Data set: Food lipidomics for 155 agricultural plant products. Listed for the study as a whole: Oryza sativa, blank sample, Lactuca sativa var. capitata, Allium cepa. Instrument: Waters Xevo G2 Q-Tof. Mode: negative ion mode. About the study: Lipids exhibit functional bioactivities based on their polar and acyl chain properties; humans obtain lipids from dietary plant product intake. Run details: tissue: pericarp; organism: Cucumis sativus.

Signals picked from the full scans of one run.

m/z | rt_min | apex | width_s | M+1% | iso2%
299.2054 | 9.17 | 6.4e2 | 3 | - | -
692.4469 | 9.17 | 3.3e2 | 5 | - | -
123.0535 | 9.17 | 1.9e2 | 2 | - | -
142.8824 | 9.19 | 3.6e2 | 5 | - | -
245.9465 | 9.19 | 2.8e2 | 2 | - | -
106.0416 | 9.19 | 2.4e2 | 2 | - | -
125.0362 | 9.19 | 2.4e2 | 5 | - | -
729.4226 | 9.19 | 2.3e2 | 2 | - | -
134.0384 | 9.20 | 3.1e2 | 2 | - | -
757.4496 | 9.20 | 1.9e2 | 6 | - | -
756.4696 | 9.21 | 3.5e2 | 2 | - | -
144.8852 | 9.21 | 2.9e2 | 2 | - | -
734.4689 | 9.21 | 2.7e2 | 3 | - | -
159.9785 | 9.21 | 2.6e2 | 3 | - | -
695.4685 | 9.21 | 7.4e2 | 6 | - | -
197.8107 | 9.21 | 5.5e2 | 4 | - | -
146.9684 | 9.21 | 2.9e2 | 3 | - | -
732.4528 | 9.21 | 2.4e2 | 3 | - | -
107.0269 | 9.22 | 2.6e2 | 3 | - | -
692.4537 | 9.22 | 3.4e2 | 3 | - | -
697.4834 | 9.22 | 3.0e2 | 3 | - | -
199.8038 | 9.22 | 2.3e2 | 3 | - | -
121.0404 | 9.23 | 2.1e2 | 4 | - | -
195.8145 | 9.24 | 5.6e2 | 7 | - | -
733.4553 | 9.24 | 2.8e2 | 2 | - | -
101.9338 | 9.24 | 2.2e2 | 2 | - | -
144.8836 | 9.25 | 3.3e2 | 1 | - | -
106.0427 | 9.25 | 2.2e2 | 2 | - | -
673.4843 | 9.25 | 2.0e2 | 2 | - | -
696.4708 | 9.26 | 3.6e2 | 3 | - | -
146.9644 | 9.26 | 2.1e2 | 1 | - | -
123.0575 | 9.26 | 2.0e2 | 4 | - | -
692.4607 | 9.26 | 2.3e2 | 2 | - | -
975.8133 | 9.27 | 5.4e2 | 3 | - | -
148.0501 | 9.27 | 4.8e2 | 3 | - | -
734.4618 | 9.28 | 2.4e2 | 1 | - | -
937.5499 | 9.29 | 3.1e2 | 2 | - | -
124.0492 | 9.29 | 2.3e2 | 3 | - | -
123.0595 | 9.29 | 2.2e2 | 5 | - | -
299.2052 | 9.29 | 6.6e2 | 3 | - | -
974.8147 | 9.29 | 5.0e2 | 4 | - | -
937.5363 | 9.29 | 2.5e2 | 2 | - | -
696.4679 | 9.29 | 3.4e2 | 2 | - | -
144.8856 | 9.30 | 3.4e2 | 3 | - | -
109.0439 | 9.30 | 7.0e2 | 3 | - | -
692.4512 | 9.30 | 4.0e2 | 3 | - | -
137.0324 | 9.30 | 3.5e2 | 2 | - | -
146.9674 | 9.30 | 3.4e2 | 3 | - | -
187.9487 | 9.30 | 2.7e2 | 3 | - | -
789.4244 | 9.30 | 2.0e2 | 3 | - | -
127.0511 | 9.30 | 2.0e2 | 5 | - | -
975.8312 | 9.31 | 4.2e2 | 4 | - | -
121.0421 | 9.31 | 2.5e2 | 3 | - | -
197.8094 | 9.32 | 6.4e2 | 6 | - | -
320.7151 | 9.33 | 4.5e2 | 2 | - | -
974.8279 | 9.33 | 4.0e2 | 3 | - | -
142.8783 | 9.33 | 3.3e2 | 2 | - | -
696.4777 | 9.33 | 3.2e2 | 3 | - | -
778.4400 | 9.33 | 3.0e2 | 2 | - | -
201.9566 | 9.33 | 2.3e2 | 4 | - | -
754.4258 | 9.34 | 2.1e2 | 2 | - | -
134.8954 | 9.34 | 1.9e2 | 3 | - | -
199.8062 | 9.34 | 2.9e2 | 6 | - | -
733.4386 | 9.34 | 2.5e2 | 3 | - | -
148.0534 | 9.35 | 2.3e2 | 3 | - | -
756.4626 | 9.35 | 4.0e2 | 2 | - | -
727.4256 | 9.35 | 2.2e2 | 2 | - | -
975.8435 | 9.35 | 2.0e2 | 2 | - | -
144.8807 | 9.35 | 3.5e2 | 4 | - | -
673.4775 | 9.35 | 2.5e2 | 4 | - | -
938.5578 | 9.36 | 2.2e2 | 2 | - | -
199.8090 | 9.36 | 4.1e2 | 2 | - | -
148.0498 | 9.36 | 3.3e2 | 1 | - | -
732.4489 | 9.37 | 3.1e2 | 4 | - | -
691.4380 | 9.37 | 6.9e2 | 3 | - | -
322.7128 | 9.37 | 6.7e2 | 3 | - | -
197.8128 | 9.37 | 5.1e2 | 3 | - | -
754.4424 | 9.37 | 3.8e2 | 2 | - | -
758.4596 | 9.37 | 2.2e2 | 4 | - | -
282.9204 | 9.37 | 1.9e2 | 3 | - | -
122.0363 | 9.37 | 2.3e2 | 3 | - | -
324.7148 | 9.37 | 2.0e2 | 3 | - | -
195.8117 | 9.38 | 6.2e2 | 5 | - | -
696.4594 | 9.38 | 6.9e2 | 1 | - | -
320.7194 | 9.38 | 4.0e2 | 6 | - | -
106.0428 | 9.39 | 2.4e2 | 5 | - | -
322.7179 | 9.42 | 3.9e2 | 4 | - | -
150.0653 | 9.42 | 3.6e2 | 2 | - | -
134.0354 | 9.42 | 2.3e2 | 3 | - | -
691.4449 | 9.42 | 7.4e2 | 3 | 50 | -
124.0555 | 9.42 | 2.9e2 | 2 | - | -
780.4588 | 9.42 | 2.5e2 | 1 | - | -
938.5584 | 9.42 | 2.4e2 | 2 | - | -
123.0570 | 9.42 | 2.3e2 | 3 | - | -
199.8050 | 9.44 | 4.5e2 | 5 | - | -
672.4722 | 9.45 | 6.5e2 | 3 | - | -
754.4446 | 9.45 | 4.4e2 | 3 | - | -
121.0395 | 9.45 | 2.4e2 | 2 | - | -
195.8146 | 9.45 | 4.0e2 | 2 | - | -
691.4337 | 9.46 | 5.7e2 | 3 | - | -
692.4530 | 9.47 | 3.3e2 | 3 | - | -
324.7116 | 9.47 | 4.2e2 | 3 | - | -
670.4608 | 9.49 | 6.5e2 | 3 | - | -
696.4726 | 9.50 | 4.8e2 | 7 | - | -
199.8055 | 9.50 | 5.0e2 | 2 | - | -
146.9664 | 9.50 | 3.2e2 | 7 | - | -
692.4579 | 9.50 | 2.9e2 | 3 | - | -
699.4986 | 9.51 | 2.0e2 | 4 | - | -
197.8088 | 9.52 | 5.9e2 | 9 | - | -
243.9528 | 9.52 | 3.6e2 | 2 | - | -
319.2281 | 9.52 | 2.1e2 | 2 | - | -
320.7220 | 9.53 | 3.1e2 | 6 | - | -
219.8478 | 9.53 | 2.8e2 | 2 | - | -
734.4732 | 9.53 | 2.1e2 | 2 | - | -
691.4397 | 9.53 | 5.8e2 | 3 | - | -
299.2074 | 9.53 | 5.2e2 | 8 | - | -
187.9390 | 9.53 | 2.2e2 | 3 | - | -
195.8111 | 9.54 | 6.5e2 | 5 | - | -
322.7166 | 9.54 | 3.0e2 | 3 | - | -
937.5492 | 9.54 | 2.2e2 | 2 | 82 | -
697.4881 | 9.55 | 3.1e2 | 3 | - | -
219.8455 | 9.55 | 2.7e2 | 3 | - | -
148.0492 | 9.55 | 2.4e2 | 3 | - | -
137.0116 | 9.55 | 2.2e2 | 3 | - | -
138.0195 | 9.55 | 2.1e2 | 2 | - | -
754.4301 | 9.55 | 6.6e2 | 2 | - | -
697.5027 | 9.55 | 4.0e2 | 2 | - | -
758.4808 | 9.55 | 2.1e2 | 2 | - | -
691.4457 | 9.56 | 6.7e2 | 2 | 49 | -
134.0340 | 9.56 | 3.2e2 | 4 | - | -
732.4523 | 9.56 | 2.8e2 | 2 | - | -
101.9343 | 9.56 | 2.6e2 | 1 | - | -
729.4253 | 9.57 | 2.2e2 | 1 | - | -
299.2039 | 9.57 | 4.7e2 | 6 | - | -
430.6324 | 9.58 | 2.1e2 | 3 | - | -
754.4469 | 9.58 | 3.9e2 | 3 | - | -
952.5190 | 9.58 | 2.8e2 | 2 | - | -
694.4594 | 9.59 | 5.6e2 | 9 | - | -
485.2864 | 9.59 | 2.3e2 | 3 | - | -
127.0529 | 9.59 | 2.1e2 | 2 | - | -
136.0516 | 9.59 | 2.2e2 | 2 | - | -
146.9664 | 9.59 | 4.3e2 | 2 | - | -
123.0518 | 9.59 | 2.7e2 | 2 | - | -
729.4158 | 9.60 | 1.9e2 | 4 | - | -
492.1030 | 9.60 | 2.2e2 | 1 | - | -
692.4452 | 9.61 | 5.5e2 | 1 | - | -
134.0364 | 9.61 | 2.4e2 | 2 | - | -
732.4517 | 9.63 | 4.4e2 | 2 | - | -
187.9421 | 9.63 | 3.2e2 | 1 | - | -
299.1999 | 9.64 | 6.1e2 | 4 | - | -
123.0535 | 9.64 | 3.7e2 | 2 | - | -
734.4798 | 9.64 | 2.6e2 | 2 | - | -
160.8957 | 9.64 | 2.2e2 | 3 | - | -
197.8100 | 9.65 | 6.1e2 | 7 | - | -
144.8818 | 9.65 | 5.2e2 | 6 | - | -
101.9312 | 9.65 | 2.6e2 | 1 | - | -
322.7220 | 9.66 | 2.7e2 | 3 | - | -
754.4389 | 9.67 | 3.0e2 | 3 | - | -
142.8822 | 9.67 | 2.8e2 | 2 | - | -
937.5605 | 9.67 | 2.4e2 | 2 | - | -
756.4552 | 9.67 | 3.6e2 | 2 | 72 | -
195.8127 | 9.67 | 3.8e2 | 3 | - | -
751.4009 | 9.67 | 2.8e2 | 2 | - | -
692.4532 | 9.67 | 2.5e2 | 3 | - | -
146.9663 | 9.68 | 4.0e2 | 3 | - | -
756.4395 | 9.69 | 5.6e2 | 1 | - | -
288.7592 | 9.69 | 2.5e2 | 1 | - | -
106.0394 | 9.69 | 2.2e2 | 2 | - | -
159.9786 | 9.69 | 2.5e2 | 4 | - | -
160.8430 | 9.70 | 2.1e2 | 1 | - | -
697.4847 | 9.71 | 5.1e2 | 2 | - | -
1003.8467 | 9.71 | 2.9e2 | 2 | - | -
672.4772 | 9.72 | 5.4e2 | 9 | - | -
144.8811 | 9.72 | 3.1e2 | 3 | - | -
485.2911 | 9.72 | 2.2e2 | 2 | - | -
937.5457 | 9.72 | 2.1e2 | 3 | - | -
670.4576 | 9.72 | 7.3e2 | 3 | - | -
199.8065 | 9.72 | 2.7e2 | 3 | - | -
121.0397 | 9.72 | 2.5e2 | 1 | - | -
127.0506 | 9.72 | 2.3e2 | 5 | - | -
201.9443 | 9.72 | 2.2e2 | 2 | - | -
734.4706 | 9.73 | 3.9e2 | 3 | - | -
136.0498 | 9.73 | 2.8e2 | 2 | - | -
151.0498 | 9.73 | 2.0e2 | 2 | - | -
243.8981 | 9.73 | 3.4e2 | 1 | - | -
754.4404 | 9.73 | 2.6e2 | 3 | - | -
694.4638 | 9.74 | 5.3e2 | 3 | - | -
320.7117 | 9.74 | 3.5e2 | 3 | - | -
691.4399 | 9.74 | 7.0e2 | 8 | - | -
753.4178 | 9.74 | 6.1e2 | 2 | - | -
1002.8539 | 9.74 | 4.6e2 | 2 | - | -
130.0397 | 9.75 | 3.8e2 | 4 | - | -
324.7148 | 9.76 | 2.0e2 | 3 | - | -
299.2031 | 9.77 | 5.5e2 | 7 | - | -
758.4583 | 9.77 | 2.6e2 | 3 | - | -
318.7222 | 9.77 | 2.4e2 | 2 | - | -
146.9650 | 9.77 | 2.9e2 | 4 | - | -
320.7221 | 9.77 | 1.9e2 | 2 | - | -
136.0483 | 9.78 | 2.7e2 | 2 | - | -
672.4668 | 9.78 | 5.7e2 | 2 | - | -
758.4706 | 9.78 | 3.0e2 | 1 | - | -
142.8848 | 9.79 | 2.8e2 | 3 | - | -
106.0387 | 9.79 | 2.6e2 | 2 | - | -
696.4650 | 9.79 | 2.5e2 | 2 | - | -
733.4719 | 9.79 | 2.1e2 | 2 | - | -
757.4611 | 9.79 | 1.9e2 | 3 | - | -
144.8798 | 9.79 | 5.8e2 | 2 | - | -
694.4546 | 9.79 | 6.0e2 | 2 | - | -
692.4444 | 9.79 | 3.6e2 | 5 | - | -
157.9261 | 9.79 | 3.0e2 | 2 | - | -
771.4051 | 9.79 | 2.7e2 | 3 | - | -
937.5452 | 9.80 | 3.0e2 | 1 | - | -
199.8036 | 9.81 | 2.9e2 | 5 | - | -
144.8807 | 9.81 | 2.5e2 | 3 | - | -
692.4517 | 9.82 | 4.7e2 | 2 | - | -
148.0545 | 9.82 | 2.7e2 | 2 | - | -
952.5302 | 9.82 | 2.2e2 | 2 | - | -
320.7218 | 9.82 | 3.0e2 | 2 | - | -
697.4860 | 9.82 | 2.4e2 | 2 | - | -
756.4487 | 9.82 | 5.7e2 | 7 | - | -
146.9673 | 9.82 | 3.6e2 | 2 | - | -
1003.8476 | 9.82 | 3.1e2 | 4 | - | -
142.8816 | 9.82 | 2.0e2 | 2 | - | -
195.8152 | 9.83 | 3.3e2 | 3 | - | -
485.2826 | 9.83 | 2.4e2 | 1 | - | -
110.0403 | 9.83 | 2.1e2 | 2 | - | -
299.2041 | 9.83 | 7.2e2 | 3 | - | -
937.5354 | 9.84 | 3.9e2 | 1 | - | -
106.0413 | 9.84 | 3.7e2 | 2 | - | -
148.0497 | 9.85 | 4.1e2 | 2 | - | -
125.0345 | 9.85 | 2.1e2 | 2 | - | -
694.4574 | 9.85 | 4.0e2 | 4 | - | -
320.7157 | 9.85 | 2.3e2 | 2 | - | -
670.4610 | 9.86 | 6.8e2 | 6 | - | -
187.9418 | 9.86 | 2.2e2 | 3 | - | -
733.4554 | 9.86 | 2.0e2 | 4 | - | -
692.4401 | 9.86 | 5.1e2 | 1 | - | -
219.8466 | 9.86 | 3.2e2 | 2 | - | -
195.8113 | 9.86 | 4.3e2 | 5 | - | -
144.8844 | 9.86 | 3.9e2 | 2 | - | -
754.4349 | 9.86 | 3.2e2 | 1 | - | -
121.0432 | 9.87 | 4.0e2 | 1 | - | -
101.9334 | 9.87 | 2.2e2 | 2 | - | -
123.0594 | 9.88 | 4.8e2 | 4 | - | -
322.7183 | 9.88 | 4.3e2 | 2 | - | -
767.4312 | 9.88 | 2.4e2 | 3 | - | -
322.7127 | 9.89 | 4.8e2 | 3 | - | -
769.4432 | 9.89 | 2.0e2 | 2 | - | -
695.4596 | 9.90 | 5.3e2 | 2 | - | -
107.0257 | 9.90 | 3.0e2 | 1 | - | -
699.4839 | 9.90 | 3.5e2 | 2 | - | -
697.4941 | 9.90 | 2.9e2 | 2 | - | -
320.7204 | 9.91 | 4.1e2 | 3 | - | -
119.9460 | 9.91 | 3.1e2 | 1 | - | -
195.8085 | 9.91 | 2.8e2 | 3 | - | -
734.4719 | 9.91 | 3.9e2 | 4 | - | -
124.0537 | 9.91 | 3.1e2 | 1 | - | -
199.8053 | 9.91 | 3.1e2 | 6 | - | -
692.4459 | 9.91 | 3.0e2 | 4 | - | -
670.4597 | 9.92 | 6.5e2 | 2 | - | -
938.5464 | 9.93 | 2.9e2 | 4 | - | -
322.7195 | 9.94 | 4.4e2 | 3 | - | -
197.8065 | 9.94 | 3.7e2 | 3 | - | -
937.5382 | 9.94 | 2.1e2 | 3 | - | -
732.4504 | 9.95 | 3.4e2 | 4 | - | -
159.9762 | 9.95 | 2.6e2 | 1 | - | -
221.8423 | 9.95 | 2.3e2 | 1 | - | -
146.9660 | 9.95 | 6.8e2 | 4 | - | -
672.4829 | 9.95 | 5.4e2 | 1 | - | -
322.7081 | 9.96 | 3.7e2 | 1 | - | -
734.4572 | 9.96 | 3.2e2 | 3 | - | -
299.2054 | 9.96 | 4.8e2 | 7 | - | -
142.8839 | 9.96 | 4.4e2 | 8 | - | -
754.4389 | 9.96 | 3.8e2 | 3 | - | -
123.0519 | 9.96 | 2.2e2 | 3 | - | -
696.4766 | 9.96 | 3.5e2 | 4 | - | -
243.9002 | 9.96 | 2.6e2 | 6 | - | -
187.9428 | 9.96 | 2.5e2 | 2 | - | -
670.4614 | 9.97 | 5.7e2 | 4 | - | -
162.8914 | 9.97 | 2.4e2 | 2 | - | -
182.8421 | 9.97 | 2.0e2 | 3 | - | -
199.8071 | 9.97 | 2.5e2 | 2 | - | -
138.0200 | 9.98 | 5.3e2 | 1 | - | -
119.9465 | 9.98 | 3.0e2 | 2 | - | -
195.8084 | 9.99 | 3.2e2 | 2 | - | -
778.4334 | 9.99 | 2.0e2 | 4 | - | -
144.8823 | 9.99 | 4.5e2 | 2 | - | -
754.4283 | 9.99 | 4.1e2 | 6 | - | -
673.4835 | 9.99 | 3.9e2 | 1 | - | -
324.7097 | 9.99 | 2.4e2 | 1 | - | -
320.7209 | 10.00 | 5.1e2 | 2 | - | -
219.8440 | 10.00 | 2.3e2 | 3 | - | -
136.0522 | 10.00 | 1.9e2 | 2 | - | -
299.1997 | 10.01 | 7.4e2 | 2 | - | -
322.7174 | 10.01 | 3.6e2 | 3 | - | -
101.9339 | 10.01 | 2.5e2 | 4 | - | -
146.9661 | 10.01 | 3.8e2 | 4 | - | -
757.4432 | 10.01 | 3.2e2 | 2 | - | -
182.8370 | 10.02 | 2.9e2 | 4 | - | -
320.7104 | 10.03 | 4.3e2 | 2 | - | -
756.4398 | 10.03 | 2.4e2 | 2 | - | -
729.4220 | 10.03 | 2.3e2 | 2 | - | -
257.8209 | 10.03 | 2.2e2 | 2 | - | -
698.4916 | 10.03 | 2.0e2 | 5 | - | -
123.0564 | 10.04 | 2.6e2 | 2 | - | -
148.0505 | 10.04 | 2.5e2 | 1 | - | -
692.4397 | 10.05 | 4.2e2 | 1 | - | -
322.7169 | 10.05 | 3.2e2 | 3 | - | -
732.4375 | 10.05 | 3.0e2 | 2 | - | -
299.2015 | 10.06 | 7.1e2 | 2 | - | -
324.7136 | 10.06 | 2.1e2 | 3 | - | -
320.7187 | 10.06 | 6.5e2 | 2 | - | -
197.8085 | 10.06 | 5.5e2 | 5 | - | -
734.4658 | 10.06 | 4.4e2 | 2 | - | -
255.8291 | 10.07 | 5.8e2 | 2 | - | -
757.4151 | 10.07 | 1.9e2 | 1 | - | -
159.9732 | 10.07 | 2.9e2 | 2 | - | -
694.4528 | 10.08 | 7.0e2 | 4 | - | -
670.4556 | 10.09 | 5.5e2 | 7 | - | -
754.4320 | 10.09 | 6.0e2 | 2 | - | -
672.4772 | 10.10 | 3.5e2 | 2 | - | -
221.8430 | 10.10 | 3.2e2 | 2 | - | -
106.0396 | 10.11 | 2.1e2 | 3 | - | -
322.7133 | 10.11 | 3.1e2 | 2 | - | -
324.7154 | 10.12 | 3.0e2 | 1 | - | -
101.9349 | 10.12 | 2.4e2 | 1 | - | -
134.0322 | 10.12 | 5.3e2 | 1 | - | -
299.2008 | 10.12 | 4.8e2 | 2 | - | -
121.0387 | 10.12 | 3.4e2 | 2 | - | -
243.9033 | 10.12 | 2.0e2 | 2 | - | -
672.4889 | 10.13 | 5.3e2 | 3 | - | -
187.9439 | 10.13 | 2.7e2 | 2 | - | -
199.8099 | 10.13 | 2.3e2 | 5 | - | -
320.7182 | 10.13 | 3.4e2 | 2 | - | -
732.4428 | 10.13 | 2.8e2 | 5 | - | -
697.4940 | 10.13 | 2.0e2 | 3 | - | -
734.4632 | 10.14 | 2.7e2 | 5 | - | -
123.0579 | 10.14 | 1.9e2 | 4 | - | -
937.5392 | 10.14 | 4.1e2 | 5 | - | -
144.8841 | 10.14 | 2.6e2 | 4 | - | -
673.4842 | 10.15 | 3.8e2 | 2 | - | -
697.4791 | 10.15 | 2.8e2 | 3 | - | -
692.4513 | 10.16 | 4.2e2 | 1 | - | -
142.8827 | 10.16 | 3.2e2 | 4 | - | -
101.9400 | 10.16 | 2.8e2 | 2 | - | -
136.0508 | 10.16 | 2.0e2 | 1 | - | -
231.9354 | 10.16 | 2.2e2 | 3 | - | -
672.4679 | 10.17 | 5.9e2 | 3 | - | -
299.2055 | 10.17 | 5.3e2 | 7 | - | -
735.4739 | 10.17 | 3.3e2 | 2 | - | -
134.0360 | 10.17 | 2.7e2 | 4 | - | -
119.0222 | 10.17 | 2.2e2 | 2 | - | -
159.9765 | 10.17 | 2.0e2 | 4 | - | -
107.0246 | 10.18 | 2.3e2 | 2 | - | -
245.9466 | 10.18 | 2.5e2 | 2 | - | -
124.0477 | 10.19 | 2.0e2 | 3 | - | -
146.9660 | 10.20 | 5.2e2 | 2 | - | -
696.4829 | 10.20 | 3.7e2 | 3 | - | -
144.8819 | 10.21 | 5.0e2 | 2 | - | -
778.4354 | 10.21 | 2.6e2 | 2 | - | -
937.5397 | 10.21 | 2.4e2 | 2 | - | -
123.0565 | 10.21 | 2.1e2 | 3 | - | -
243.8972 | 10.22 | 2.1e2 | 2 | - | -
127.0533 | 10.22 | 4.6e2 | 2 | - | -
199.8060 | 10.22 | 2.2e2 | 2 | - | -
112.9984 | 10.22 | 1.9e2 | 1 | - | -
756.4334 | 10.23 | 5.8e2 | 1 | - | -
951.5052 | 10.23 | 2.1e2 | 5 | - | -
221.8472 | 10.23 | 2.1e2 | 2 | - | -
195.8124 | 10.23 | 6.0e2 | 2 | - | -
694.4602 | 10.23 | 4.4e2 | 5 | - | -
146.9635 | 10.23 | 2.9e2 | 4 | - | -
698.4981 | 10.23 | 2.2e2 | 2 | - | -
197.8095 | 10.23 | 5.0e2 | 4 | - | -
322.7154 | 10.24 | 2.7e2 | 6 | - | -
179.8569 | 10.24 | 3.1e2 | 2 | - | -
299.2018 | 10.25 | 5.0e2 | 2 | - | -
430.6279 | 10.25 | 2.2e2 | 2 | - | -
144.8844 | 10.25 | 3.4e2 | 6 | - | -
136.0502 | 10.25 | 2.5e2 | 1 | - | -
261.8913 | 10.25 | 2.1e2 | 1 | - | -
938.5382 | 10.26 | 3.4e2 | 3 | - | -
694.4628 | 10.26 | 4.3e2 | 3 | - | -
754.4305 | 10.26 | 2.6e2 | 2 | - | -
672.4682 | 10.27 | 4.7e2 | 6 | - | -
734.4687 | 10.28 | 3.1e2 | 1 | - | -
758.4627 | 10.28 | 3.1e2 | 2 | - | -
142.8791 | 10.28 | 2.3e2 | 3 | - | -
754.4401 | 10.29 | 3.4e2 | 2 | - | -
1031.8730 | 10.29 | 3.0e2 | 2 | - | -
243.9565 | 10.29 | 2.2e2 | 3 | - | -
137.0083 | 10.29 | 2.2e2 | 3 | - | -
756.4499 | 10.29 | 3.5e2 | 3 | - | -
696.4672 | 10.30 | 4.2e2 | 2 | - | -
187.9420 | 10.30 | 3.4e2 | 3 | - | -
299.2007 | 10.31 | 5.0e2 | 3 | - | -
195.8146 | 10.31 | 4.1e2 | 2 | - | -
106.0422 | 10.31 | 3.2e2 | 3 | - | -
199.8067 | 10.31 | 3.8e2 | 2 | - | -
952.5137 | 10.31 | 2.2e2 | 1 | - | -
